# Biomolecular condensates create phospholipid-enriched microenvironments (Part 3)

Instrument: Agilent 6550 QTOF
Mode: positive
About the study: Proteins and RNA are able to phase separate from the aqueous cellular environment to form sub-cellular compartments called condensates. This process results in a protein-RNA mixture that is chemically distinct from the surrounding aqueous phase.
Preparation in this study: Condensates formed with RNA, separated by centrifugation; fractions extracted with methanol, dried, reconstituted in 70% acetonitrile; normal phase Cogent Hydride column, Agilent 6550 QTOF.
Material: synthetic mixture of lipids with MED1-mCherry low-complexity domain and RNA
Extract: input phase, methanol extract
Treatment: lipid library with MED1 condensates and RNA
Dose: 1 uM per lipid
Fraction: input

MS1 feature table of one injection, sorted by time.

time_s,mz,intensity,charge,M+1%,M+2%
1110,354.240,3.8e3,-,-,-
1111,264.196,4.2e3,-,-,-
1112,255.157,6.2e3,-,-,-
1113,317.057,7.3e3,-,-,-
1113,338.342,5.7e3,-,-,-
1113,163.039,4.0e3,-,-,-
1114,119.086,9.1e3,-,-,-
1114,265.179,9.1e3,-,-,-
1114,331.151,8.0e3,-,-,-
1114,267.195,5.4e3,-,-,-
1114,287.233,4.9e3,-,-,-
1114,255.194,4.4e3,-,-,-
1114,281.209,3.9e3,-,-,-
1115,106.086,2.1e4,-,-,-
1115,215.128,8.7e3,-,-,-
1116,259.199,5.3e3,-,-,-
1117,169.087,5.7e3,-,-,-
1118,332.954,6.0e3,-,-,-
1119,227.160,8.8e3,-,-,-
1119,143.118,6.1e3,-,-,-
1119,165.055,5.7e3,-,-,-
1120,285.171,6.7e3,-,-,-
1120,674.463,5.8e3,-,-,-
1121,341.199,6.9e3,-,-,-
1122,227.201,7.7e3,-,-,-
1123,303.199,7.5e3,-,-,-
1124,427.281,1.1e4,-,-,-
1124,269.247,6.9e3,-,-,-
1124,236.171,6.2e3,-,-,-
1125,177.088,7.9e3,-,-,-
1128,379.182,1.1e4,-,-,-
1128,310.236,9.7e3,-,-,-
1129,267.158,9.1e3,-,-,-
1130,323.185,9.1e3,-,-,-
1130,198.159,7.3e3,-,-,-
1131,328.112,1.9e4,-,-,-
1132,138.091,1.6e4,-,-,-
1132,309.041,1.2e4,-,-,-
1133,177.088,8.9e3,-,-,-
1135,121.051,9.8e3,-,-,-
1135,381.239,9.1e3,-,-,-
1135,189.087,7.5e3,-,-,-
1137,241.216,8.4e3,-,-,-
1143,277.251,8.8e3,-,-,-
1146,239.163,7.7e3,-,-,-
1149,407.073,1.1e4,-,-,-
1149,189.087,7.2e3,-,-,-
1150,249.184,9.0e3,-,-,-
1153,323.185,8.7e3,-,-,-
1154,215.128,7.8e3,-,-,-
1155,327.209,1.2e4,-,-,-
1155,261.109,8.1e3,-,-,-
1155,121.051,6.9e3,-,-,-
1156,332.103,1.4e4,-,-,-
1156,291.263,8.1e3,-,-,-
1157,265.253,9.2e3,-,-,-
1162,165.054,9.0e3,-,-,-
1165,241.216,7.9e3,-,-,-
1166,269.174,7.3e3,-,-,-
1167,303.199,7.0e3,-,-,-
1167,169.085,7.0e3,-,-,-
1170,227.200,7.2e3,-,-,-
1172,342.226,7.0e3,-,-,-
1173,291.266,1.0e4,-,-,-
1173,285.171,7.1e3,-,-,-
1173,171.137,6.4e3,-,-,-
1175,327.999,6.4e3,-,-,-
1178,177.088,7.3e3,-,-,-
1181,215.128,8.9e3,-,-,-
1186,313.195,7.8e3,-,-,-
1188,420.332,8.8e3,-,-,-
1189,239.163,9.3e3,-,-,-
1196,249.221,1.0e4,-,-,-
1197,291.265,9.3e3,-,-,-
1201,261.109,9.0e3,-,-,-
1203,328.212,9.9e3,-,-,-
1208,238.225,9.2e3,-,-,-
1209,385.091,1.6e4,-,-,-
1211,367.171,1.0e4,-,-,-
1218,427.280,1.1e4,-,-,-
1225,327.999,9.9e3,-,-,-
1230,265.253,9.7e3,-,-,-
1233,327.209,1.1e4,-,-,-
1238,249.221,1.1e4,-,-,-
1258,327.209,1.0e4,-,-,-
1267,461.358,1.4e4,-,-,-
1270,513.945,1.0e4,-,-,-
1275,327.209,1.0e4,-,-,-
1279,367.171,1.8e4,-,-,-
1279,379.182,1.5e4,-,-,-
1300,165.054,1.1e4,-,-,-
1301,132.065,2.4e4,-,-,-
1305,249.221,1.1e4,-,-,-
1309,238.224,1.2e4,-,-,-
1319,427.280,1.4e4,-,-,-
1321,165.054,1.3e4,-,-,-
1333,171.134,1.2e4,-,-,-
1345,427.279,1.2e4,-,-,-
1346,381.239,1.2e4,-,-,-
1354,263.236,1.4e4,-,-,-
1356,171.133,1.3e4,-,-,-
1367,385.089,1.3e4,-,-,-
1368,513.945,1.7e4,-,-,-
1371,347.182,1.3e4,-,-,-
1373,306.129,2.8e4,-,-,-
1380,315.981,1.4e4,-,-,-
1381,353.239,2.9e4,-,-,-
1383,314.983,2.0e4,-,-,-
1385,60.061,2.3e4,-,-,-
1386,327.204,1.3e4,-,-,-
1387,312.986,2.6e4,-,-,-
1387,399.248,2.3e4,-,-,-
1393,249.183,1.4e4,-,-,-
1394,236.005,1.6e4,-,-,-
1394,315.982,1.3e4,-,-,-
1401,328.211,1.5e4,-,-,-
1402,255.122,2.0e4,-,-,-
1407,295.101,1.4e4,-,-,-
1419,328.212,1.5e4,-,-,-
1422,357.989,1.7e4,-,-,-
1425,204.112,1.6e4,-,-,-
1433,138.089,1.4e4,-,-,-
1436,327.209,1.5e4,-,-,-
1445,249.219,1.4e4,-,-,-
1449,138.090,1.5e4,-,-,-
1449,236.005,1.3e4,-,-,-
1464,209.152,1.8e4,-,-,-
1466,238.223,1.9e4,-,-,-
1472,239.162,2.3e4,-,-,-
1473,236.094,1.1e4,-,-,-
1476,249.219,1.6e4,-,-,-
1480,227.159,1.1e4,-,-,-
1482,163.037,1.4e4,-,-,-
1485,269.138,2.0e4,-,-,-
1491,327.207,1.6e4,-,-,-
1493,171.131,1.3e4,-,-,-
1493,352.154,1.2e4,-,-,-
1494,239.123,1.0e4,-,-,-
1494,259.196,9.6e3,-,-,-
1502,240.959,8.2e3,-,-,-
1506,317.081,2.0e4,-,-,-
1507,165.053,2.5e4,-,-,-
1508,227.158,1.3e4,-,-,-
1509,367.171,1.0e4,-,-,-
1509,210.119,6.6e3,-,-,-
1509,275.164,6.3e3,-,-,-
1510,254.145,7.2e3,-,-,-
1510,233.188,6.8e3,-,-,-
1511,327.208,1.7e4,-,-,-
1512,249.183,2.1e4,-,-,-
1512,215.126,1.5e4,-,-,-
1513,259.199,1.3e4,-,-,-
1513,285.169,1.3e4,-,-,-
1513,313.194,1.2e4,-,-,-
1513,289.246,9.0e3,-,-,-
1513,281.247,6.5e3,-,-,-
1513,253.244,6.1e3,-,-,-
1513,229.084,5.7e3,-,-,-
1514,170.089,6.4e3,-,-,-
1514,247.204,6.4e3,-,-,-
1515,163.037,1.6e4,-,-,-
1515,301.140,8.6e3,-,-,-
1515,259.168,6.8e3,-,-,-
1515,251.126,6.1e3,-,-,-
1515,240.959,5.4e3,-,-,-
1516,340.213,7.7e3,-,-,-
1516,248.133,7.3e3,-,-,-
1516,227.127,6.5e3,-,-,-
1516,211.168,6.1e3,-,-,-
1516,281.208,5.1e3,-,-,-
1516,297.276,4.6e3,-,-,-
1517,239.159,2.6e4,-,-,-
1517,247.224,8.6e3,-,-,-
1517,275.255,7.3e3,-,-,-
1517,249.145,6.3e3,-,-,-
1517,179.105,6.0e3,-,-,-
1517,316.161,5.8e3,-,-,-
1517,139.110,4.6e3,-,-,-
1518,209.151,2.1e4,1,21,-
1518,227.198,1.5e4,-,-,-
1518,155.030,7.4e3,-,-,-
1518,354.242,6.1e3,-,-,-
1518,345.114,6.0e3,-,-,-
1518,173.085,5.3e3,-,-,-
1518,205.117,4.4e3,-,-,-
1518,256.262,4.3e3,-,-,-
1519,296.216,2.3e4,-,-,-
1519,267.157,1.7e4,-,-,-
1519,209.078,1.6e4,-,-,-
1519,334.169,7.5e3,-,-,-
1519,265.212,7.4e3,-,-,-
1519,328.110,6.5e3,-,-,-
1519,228.231,6.3e3,-,-,-
1519,279.227,6.2e3,-,-,-
1519,309.281,5.8e3,-,-,-
1519,177.126,5.6e3,-,-,-
1519,243.167,5.4e3,-,-,-
1519,298.202,4.8e3,-,-,-
1520,183.100,1.0e4,-,-,-
1520,197.079,9.8e3,-,-,-
